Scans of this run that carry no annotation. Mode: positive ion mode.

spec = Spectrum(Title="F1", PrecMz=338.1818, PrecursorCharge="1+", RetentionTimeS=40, peak_list=[(82.066,7),(83.050,8),(84.045,13),(85.029,11),(87.044,23),(88.076,17),(98.060,18),(99.044,8),(100.076,7),(102.055,7),(111.044,8),(116.071,8),(118.087,8),(121.029,10),(126.055,16),(127.039,7),(128.071,12),(130.087,52),(138.055,7),(142.087,7),(144.066,9),(144.102,23),(146.081,40),(160.097,36),(168.066,7),(174.113,8),(181.050,10),(195.066,7),(204.123,12),(256.118,9),(288.109,11),(288.145,18),(306.119,9),(306.155,100),(320.127,7),(320.171,9)])

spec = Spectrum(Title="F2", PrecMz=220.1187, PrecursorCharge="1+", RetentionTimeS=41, peak_list=[(82.065,8),(83.049,31),(84.045,43),(85.029,29),(86.060,9),(88.076,4),(97.065,4),(98.060,8),(99.044,5),(100.076,6),(101.060,7),(102.055,2),(110.060,21),(111.044,60),(112.076,4),(113.060,7),(114.055,7),(116.071,5),(124.076,3),(125.060,3),(126.055,69),(128.071,83),(129.055,15),(142.050,4),(142.087,4),(146.082,15),(152.071,13),(156.066,4),(158.081,5),(160.061,3),(170.082,100),(174.128,3),(188.092,48),(188.128,9),(202.107,4),(202.123,4)])

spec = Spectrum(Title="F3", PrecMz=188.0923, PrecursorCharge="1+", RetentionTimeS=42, peak_list=[(82.065,9),(83.049,35),(83.086,8),(84.045,86),(85.029,25),(86.060,13),(88.022,2),(93.070,2),(96.045,4),(97.029,5),(97.065,5),(98.060,5),(100.076,8),(101.060,6),(110.060,24),(111.044,57),(111.081,10),(112.112,12),(114.055,9),(124.076,5),(125.096,7),(126.055,75),(128.071,100),(128.107,6),(129.055,10),(143.082,9),(146.081,19),(152.071,9),(153.091,8),(156.066,7),(156.102,8),(170.082,41),(170.118,2),(171.102,6),(188.092,32)])

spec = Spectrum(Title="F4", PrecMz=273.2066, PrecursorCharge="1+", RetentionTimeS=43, peak_list=[(83.049,10),(97.005,2),(97.065,8),(101.060,10),(111.044,73),(115.076,57),(129.055,40),(143.071,68),(147.066,10),(161.081,100)])

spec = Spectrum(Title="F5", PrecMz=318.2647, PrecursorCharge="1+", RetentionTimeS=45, peak_list=[(113.060,100),(125.954,51),(159.832,51)])

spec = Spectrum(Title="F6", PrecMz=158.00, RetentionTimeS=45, peak_list=[(78.997,8),(84.960,33),(96.015,7),(97.008,37),(98.060,4),(98.976,5),(99.044,2),(102.091,4),(102.971,9),(105.020,3),(106.992,40),(110.013,3),(116.071,2),(116.986,5),(117.020,4),(119.018,5),(120.981,4),(125.003,100),(126.026,8),(126.055,2),(128.024,2),(134.997,4),(135.031,8),(148.019,2)])

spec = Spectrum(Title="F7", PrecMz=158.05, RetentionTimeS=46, peak_list=[(78.997,8),(84.960,35),(96.015,7),(97.008,37),(98.060,3),(98.976,6),(102.092,4),(102.971,8),(106.992,44),(110.013,4),(116.986,4),(117.021,3),(119.018,6),(120.981,4),(125.003,100),(126.026,9),(134.997,4),(135.031,6),(148.019,3)])

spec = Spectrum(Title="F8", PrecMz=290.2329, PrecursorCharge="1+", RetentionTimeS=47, peak_list=[(83.049,4),(97.065,7),(98.975,2),(101.060,6),(111.044,46),(115.076,24),(129.055,19),(143.071,60),(147.066,6),(158.997,2),(161.081,100),(221.034,3),(249.026,4),(273.207,2)])

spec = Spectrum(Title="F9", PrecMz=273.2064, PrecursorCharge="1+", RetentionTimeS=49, peak_list=[(83.050,7),(97.065,8),(101.060,11),(111.044,73),(115.076,55),(129.055,38),(143.071,66),(147.066,8),(161.081,100),(208.955,2)])

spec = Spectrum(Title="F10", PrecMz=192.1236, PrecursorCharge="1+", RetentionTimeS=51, peak_list=[(82.065,4),(83.049,11),(84.045,6),(84.081,4),(85.029,3),(86.060,11),(87.044,8),(88.076,4),(97.065,3),(98.060,29),(100.076,9),(101.084,3),(102.055,16),(110.060,11),(112.076,4),(114.055,5),(114.092,7),(116.071,3),(118.086,6),(119.049,20),(124.076,2),(128.071,5),(142.087,15),(160.097,100),(174.113,4),(192.123,16)])

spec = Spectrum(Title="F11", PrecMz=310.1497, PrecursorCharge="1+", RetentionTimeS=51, peak_list=[(83.049,6),(84.045,27),(85.029,8),(87.044,14),(88.076,5),(95.049,5),(97.029,10),(98.060,10),(99.044,6),(102.055,7),(104.071,8),(110.061,5),(111.044,7),(115.040,6),(116.071,42),(123.044,6),(126.055,6),(127.040,6),(128.071,13),(130.087,23),(134.082,6),(137.060,5),(139.039,6),(146.082,65),(165.055,24),(176.093,6),(178.108,5),(225.076,8),(242.103,11),(243.087,8),(260.113,25),(261.097,7),(274.129,13),(278.124,94),(292.139,47),(310.149,100)])

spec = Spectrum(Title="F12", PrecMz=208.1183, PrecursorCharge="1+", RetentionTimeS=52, peak_list=[(82.065,3),(84.045,4),(84.960,14),(85.029,3),(86.060,4),(87.044,5),(88.040,4),(88.076,36),(96.045,4),(97.029,5),(98.060,9),(99.044,5),(102.971,3),(104.071,65),(108.045,3),(112.076,8),(113.060,4),(114.056,3),(116.071,65),(118.050,11),(126.055,5),(128.071,6),(130.087,9),(132.066,17),(140.071,7),(141.055,5),(142.087,13),(143.997,5),(144.066,5),(148.097,48),(158.082,10),(172.097,8),(173.082,3),(176.092,13),(190.108,12),(208.118,100)])

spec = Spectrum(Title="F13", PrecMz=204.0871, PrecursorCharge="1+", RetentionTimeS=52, peak_list=[(81.034,2),(83.049,2),(84.045,31),(85.029,3),(90.055,2),(96.045,13),(97.029,9),(98.060,14),(99.044,3),(109.029,4),(114.055,3),(126.055,62),(127.039,5),(138.055,100),(142.050,2),(142.087,4),(144.066,45),(162.077,4),(168.066,15),(186.077,13),(204.087,8)])

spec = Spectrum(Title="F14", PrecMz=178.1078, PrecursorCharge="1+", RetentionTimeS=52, peak_list=[(82.066,3),(83.049,4),(84.045,52),(85.029,16),(86.060,11),(87.044,9),(88.022,5),(88.040,5),(98.060,7),(99.044,3),(100.076,7),(101.060,2),(102.055,7),(104.071,57),(110.013,2),(110.060,4),(111.044,4),(114.055,4),(116.071,2),(118.050,4),(126.026,3),(128.071,27),(135.031,5),(142.087,3),(146.082,100),(150.015,2),(160.098,3),(178.108,27)])

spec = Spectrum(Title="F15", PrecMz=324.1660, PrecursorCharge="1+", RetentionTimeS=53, peak_list=[(82.065,7),(83.049,6),(84.045,16),(85.029,11),(87.044,18),(88.076,14),(89.108,22),(94.065,6),(98.060,19),(100.076,6),(102.055,9),(110.060,9),(111.044,8),(112.076,6),(116.071,20),(118.087,9),(121.029,7),(126.055,10),(127.039,7),(128.071,15),(130.087,62),(138.055,7),(142.086,7),(144.066,8),(144.102,6),(146.082,89),(160.097,54),(178.108,9),(181.049,6),(190.108,8),(260.113,6),(274.129,25),(288.144,7),(292.139,96),(306.155,31),(324.166,100)])

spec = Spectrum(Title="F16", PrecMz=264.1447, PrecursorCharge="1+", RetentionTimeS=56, peak_list=[(83.050,13),(84.045,28),(85.029,14),(86.060,13),(95.049,16),(96.045,14),(97.029,24),(98.060,10),(102.092,16),(104.071,16),(110.060,17),(111.044,18),(114.055,9),(115.039,10),(125.060,10),(126.055,49),(128.071,20),(134.082,12),(136.076,9),(138.056,9),(140.071,10),(142.050,11),(154.050,13),(154.087,9),(155.071,12),(172.061,10),(180.103,9),(182.082,11),(196.061,9),(196.098,44),(214.072,13),(214.108,37),(232.082,11),(232.119,81),(246.097,10),(246.134,100)])

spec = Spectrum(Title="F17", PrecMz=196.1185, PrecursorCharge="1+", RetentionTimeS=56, peak_list=[(75.044,100),(83.049,7),(85.029,26),(87.044,99),(97.029,11),(99.044,17),(101.060,12),(111.044,6),(115.039,10),(129.055,28),(146.082,5),(147.066,23),(164.092,5)])

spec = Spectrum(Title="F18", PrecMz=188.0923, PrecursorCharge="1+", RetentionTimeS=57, peak_list=[(82.065,8),(83.050,24),(83.086,3),(84.045,63),(85.029,33),(86.060,9),(87.044,3),(97.029,3),(98.060,7),(99.045,2),(100.076,4),(110.060,17),(111.044,62),(111.080,3),(114.055,6),(124.076,3),(125.096,3),(126.055,43),(128.071,100),(129.055,13),(140.071,3),(142.087,3),(143.082,8),(146.082,13),(152.071,8),(153.091,4),(156.066,4),(170.082,36),(171.102,2),(188.092,30)])

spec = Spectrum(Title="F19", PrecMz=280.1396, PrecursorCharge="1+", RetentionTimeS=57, peak_list=[(84.045,12),(85.029,7),(88.040,18),(96.045,7),(97.029,10),(98.060,8),(104.071,13),(110.060,10),(111.044,9),(114.056,7),(116.071,9),(126.055,21),(128.071,27),(134.060,7),(141.055,11),(142.050,20),(143.034,13),(144.066,17),(146.082,16),(152.071,9),(155.034,9),(159.066,22),(160.061,22),(168.066,13),(170.081,14),(182.082,10),(188.056,8),(206.066,14),(212.092,17),(220.083,12),(230.103,57),(248.077,8),(248.113,100),(262.093,29),(262.128,12),(280.139,25)])

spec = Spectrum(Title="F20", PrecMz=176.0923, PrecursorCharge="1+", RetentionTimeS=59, peak_list=[(78.997,2),(82.065,5),(84.045,100),(97.008,9),(97.029,2),(98.060,4),(99.044,3),(100.076,11),(102.055,7),(106.992,17),(112.076,2),(114.063,2),(115.039,2),(116.071,80),(125.003,37),(126.092,6),(127.039,3),(127.076,5),(144.066,58),(144.102,33),(158.003,11),(158.082,13),(159.066,12),(176.092,13)])

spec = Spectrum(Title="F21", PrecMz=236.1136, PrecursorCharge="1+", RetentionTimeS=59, peak_list=[(84.045,9),(85.029,2),(86.060,3),(97.029,3),(98.060,3),(104.071,15),(111.044,6),(115.039,2),(117.055,3),(118.050,5),(126.055,23),(138.055,8),(144.066,4),(154.050,3),(159.066,100),(168.066,6),(186.077,6),(204.087,12),(218.101,2)])

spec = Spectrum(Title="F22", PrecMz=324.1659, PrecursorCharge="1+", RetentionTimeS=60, peak_list=[(82.066,6),(83.049,5),(84.045,16),(85.029,6),(87.044,9),(88.076,4),(94.065,3),(95.049,3),(97.029,3),(98.060,9),(100.076,4),(101.060,3),(102.055,5),(104.071,5),(110.061,5),(111.044,5),(112.076,5),(115.039,4),(116.071,11),(123.044,3),(126.055,3),(127.039,3),(128.071,16),(129.055,3),(130.087,38),(142.087,3),(146.082,100),(160.098,12),(164.071,3),(190.108,3),(224.093,3),(242.103,3),(256.118,4),(274.129,18),(292.139,53),(306.154,11)])

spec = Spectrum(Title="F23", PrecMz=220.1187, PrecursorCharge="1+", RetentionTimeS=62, peak_list=[(82.065,8),(83.049,29),(84.045,37),(85.029,44),(86.060,9),(98.060,5),(99.044,2),(100.076,2),(104.071,4),(110.060,18),(111.044,70),(114.055,5),(126.055,56),(128.071,81),(129.055,20),(146.081,13),(152.071,12),(156.066,3),(170.082,100),(188.092,44),(188.127,3),(220.117,3)])

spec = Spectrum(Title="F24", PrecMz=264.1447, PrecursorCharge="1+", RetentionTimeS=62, peak_list=[(83.049,32),(84.045,30),(85.029,36),(86.060,20),(87.044,10),(95.049,11),(97.029,46),(98.060,10),(104.071,60),(110.060,20),(111.044,55),(112.076,11),(114.056,11),(115.039,26),(118.050,17),(122.060,9),(126.055,60),(128.071,32),(129.055,37),(130.086,12),(138.055,15),(140.071,16),(146.082,15),(154.051,12),(154.087,13),(155.035,19),(155.071,14),(158.082,9),(196.061,9),(196.097,32),(197.081,11),(214.073,12),(214.108,46),(232.084,15),(232.119,100),(246.133,13)])

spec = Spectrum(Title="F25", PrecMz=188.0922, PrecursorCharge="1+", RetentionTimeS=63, peak_list=[(82.066,6),(83.049,28),(83.086,3),(84.045,100),(85.029,27),(86.060,7),(87.044,3),(98.060,5),(99.044,2),(100.076,3),(110.060,14),(111.044,44),(111.081,3),(114.055,4),(125.096,3),(126.055,64),(128.071,54),(129.055,11),(146.081,11),(152.071,7),(153.092,3),(156.066,3),(170.082,28),(171.101,2),(188.092,21)])

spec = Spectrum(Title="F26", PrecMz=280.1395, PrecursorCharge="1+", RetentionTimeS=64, peak_list=[(83.049,9),(84.045,15),(85.029,6),(88.040,8),(99.044,6),(101.060,6),(104.071,30),(111.044,19),(116.071,7),(120.066,9),(126.055,27),(127.039,7),(128.071,18),(129.055,6),(132.066,7),(140.071,6),(142.050,10),(144.066,20),(146.082,8),(152.071,9),(156.066,7),(159.066,44),(160.061,12),(167.071,7),(168.066,13),(170.082,19),(182.082,12),(188.093,8),(192.087,6),(212.092,14),(213.076,7),(220.118,11),(230.103,49),(248.114,100),(262.093,8),(262.129,8)])

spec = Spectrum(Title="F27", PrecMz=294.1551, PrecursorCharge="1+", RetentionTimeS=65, peak_list=[(82.065,6),(83.050,10),(84.045,8),(85.029,10),(86.060,9),(97.029,7),(98.060,7),(99.044,6),(104.071,8),(110.060,14),(111.044,19),(116.071,7),(124.076,5),(125.060,6),(126.055,14),(128.071,18),(129.055,11),(134.060,9),(134.082,10),(138.056,16),(139.039,5),(142.087,6),(144.066,11),(146.081,7),(152.071,9),(160.097,16),(168.066,9),(182.082,6),(184.098,8),(186.077,7),(194.082,10),(212.092,12),(226.108,11),(244.119,39),(262.129,100),(276.146,9)])

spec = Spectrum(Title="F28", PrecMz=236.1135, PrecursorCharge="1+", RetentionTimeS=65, peak_list=[(110.060,3),(111.044,5),(117.055,3),(126.055,3),(128.071,4),(144.066,3),(159.066,100),(168.066,3),(186.077,6),(204.087,10)])

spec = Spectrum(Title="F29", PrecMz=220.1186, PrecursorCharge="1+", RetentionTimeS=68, peak_list=[(82.065,7),(83.049,24),(84.045,60),(85.029,9),(86.060,10),(98.060,5),(99.044,3),(100.076,4),(102.055,3),(104.071,3),(110.060,25),(111.044,47),(112.076,3),(114.055,4),(126.055,97),(128.071,80),(129.055,5),(142.087,2),(146.082,21),(152.071,17),(156.066,3),(170.082,100),(188.092,60),(188.128,5),(202.108,2)])

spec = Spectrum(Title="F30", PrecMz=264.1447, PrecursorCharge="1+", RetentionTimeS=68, peak_list=[(83.049,45),(84.045,32),(85.029,48),(86.060,32),(87.044,11),(96.045,7),(98.060,13),(104.071,90),(110.060,17),(111.044,86),(112.076,11),(114.055,11),(122.060,9),(126.055,48),(128.071,45),(129.055,52),(130.087,7),(140.071,12),(146.081,22),(152.071,7),(154.050,16),(154.087,9),(155.034,20),(155.071,12),(164.072,8),(170.082,11),(172.061,13),(173.045,8),(182.082,7),(196.061,10),(196.098,37),(214.073,11),(214.108,45),(232.084,10),(232.119,100),(246.131,9)])

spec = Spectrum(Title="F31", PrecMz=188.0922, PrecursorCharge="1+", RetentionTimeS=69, peak_list=[(82.065,7),(83.049,19),(83.086,5),(84.045,100),(85.029,12),(86.060,7),(87.044,3),(96.045,3),(97.029,3),(98.060,3),(99.044,4),(100.076,4),(110.060,15),(111.044,32),(111.081,5),(114.055,4),(125.096,4),(126.055,73),(128.071,57),(129.055,6),(146.082,14),(152.071,6),(153.091,5),(156.066,4),(170.082,27),(171.102,4),(188.092,26)])

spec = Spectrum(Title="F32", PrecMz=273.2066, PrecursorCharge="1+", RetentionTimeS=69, peak_list=[(83.049,10),(97.065,8),(101.060,11),(111.044,70),(115.076,51),(129.055,39),(143.071,65),(147.066,7),(161.081,100)])

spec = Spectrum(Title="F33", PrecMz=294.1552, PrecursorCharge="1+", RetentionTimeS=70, peak_list=[(83.050,14),(84.045,10),(84.081,7),(85.029,11),(86.060,6),(98.060,9),(99.044,7),(104.071,8),(110.060,8),(111.045,20),(124.076,6),(125.060,9),(126.055,14),(128.071,16),(129.055,9),(134.060,16),(134.081,10),(138.055,28),(139.039,8),(142.087,7),(144.066,20),(146.082,7),(152.071,8),(156.066,7),(160.097,10),(168.066,11),(169.050,6),(184.098,10),(186.077,9),(196.061,10),(212.092,14),(226.109,10),(230.103,8),(244.118,38),(262.129,100),(276.144,6)])

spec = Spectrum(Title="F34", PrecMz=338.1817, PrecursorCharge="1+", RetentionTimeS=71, peak_list=[(82.066,6),(83.050,7),(84.045,9),(85.029,9),(86.060,7),(87.044,10),(88.076,15),(97.029,6),(98.060,20),(99.044,6),(100.076,7),(101.060,7),(102.055,10),(110.060,9),(112.076,7),(115.039,6),(116.071,7),(118.087,22),(121.029,13),(126.055,15),(128.071,7),(130.087,13),(138.055,7),(142.087,12),(144.102,38),(146.082,12),(160.097,96),(174.113,16),(181.050,8),(204.124,8),(288.107,11),(288.145,13),(306.155,54),(320.171,23),(321.111,8),(338.185,100)])

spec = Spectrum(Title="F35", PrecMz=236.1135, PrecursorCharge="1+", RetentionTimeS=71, peak_list=[(97.029,2),(111.044,2),(117.055,3),(159.066,100),(168.066,2),(172.097,2),(186.077,3),(204.087,3)])

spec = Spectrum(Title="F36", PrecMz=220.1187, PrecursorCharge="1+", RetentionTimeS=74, peak_list=[(82.065,6),(83.049,9),(84.045,18),(85.029,3),(86.060,5),(98.060,3),(99.044,4),(100.076,8),(102.055,3),(110.060,22),(111.044,28),(112.076,2),(114.055,3),(116.071,6),(126.055,28),(128.071,100),(129.055,3),(142.087,2),(146.081,24),(152.071,6),(156.066,4),(170.082,89),(188.092,49),(188.128,6)])

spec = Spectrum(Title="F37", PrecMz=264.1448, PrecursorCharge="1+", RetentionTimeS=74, peak_list=[(83.049,37),(84.045,45),(85.029,23),(86.060,14),(87.044,7),(88.076,4),(98.060,11),(99.044,5),(104.071,45),(110.061,16),(111.044,55),(113.060,5),(125.060,5),(126.055,100),(127.039,5),(128.071,32),(129.055,22),(130.086,8),(140.071,10),(144.066,4),(146.081,13),(154.050,17),(155.034,10),(168.066,5),(170.081,9),(172.061,10),(182.082,8),(196.061,15),(196.097,16),(200.092,6),(214.072,9),(214.108,24),(232.083,14),(232.118,62),(246.096,5),(246.134,6)])

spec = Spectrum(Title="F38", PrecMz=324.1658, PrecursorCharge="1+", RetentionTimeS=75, peak_list=[(82.066,4),(83.049,5),(84.045,11),(85.029,4),(87.044,32),(88.076,14),(94.065,6),(95.049,3),(98.060,15),(104.071,7),(111.045,4),(112.076,3),(113.060,4),(116.071,4),(121.029,4),(123.044,3),(126.055,3),(127.039,8),(128.071,3),(130.087,77),(131.070,6),(146.082,18),(148.097,4),(158.082,7),(164.071,5),(182.082,4),(190.108,6),(192.139,5),(224.092,5),(242.102,8),(256.119,4),(260.112,13),(274.130,12),(292.139,100),(306.113,3),(307.129,5)])

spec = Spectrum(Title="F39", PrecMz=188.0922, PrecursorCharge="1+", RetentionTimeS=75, peak_list=[(82.065,8),(83.049,14),(83.086,6),(84.045,50),(85.029,9),(86.060,10),(86.097,2),(87.044,3),(96.045,7),(97.029,7),(97.065,3),(98.060,5),(99.044,4),(100.076,8),(102.055,3),(107.086,2),(110.060,17),(111.044,41),(111.081,5),(114.055,10),(124.076,2),(125.096,5),(126.055,33),(128.071,100),(129.055,4),(140.071,3),(146.081,14),(152.071,6),(153.091,5),(156.066,7),(170.082,38),(171.101,4),(188.093,24)])

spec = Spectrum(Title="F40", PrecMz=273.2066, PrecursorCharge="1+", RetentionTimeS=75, peak_list=[(83.049,11),(97.065,6),(101.060,9),(111.044,66),(115.076,54),(129.055,34),(143.071,63),(147.065,7),(161.081,100)])

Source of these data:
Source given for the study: environmental samples
Acquired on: Q Exactive
Study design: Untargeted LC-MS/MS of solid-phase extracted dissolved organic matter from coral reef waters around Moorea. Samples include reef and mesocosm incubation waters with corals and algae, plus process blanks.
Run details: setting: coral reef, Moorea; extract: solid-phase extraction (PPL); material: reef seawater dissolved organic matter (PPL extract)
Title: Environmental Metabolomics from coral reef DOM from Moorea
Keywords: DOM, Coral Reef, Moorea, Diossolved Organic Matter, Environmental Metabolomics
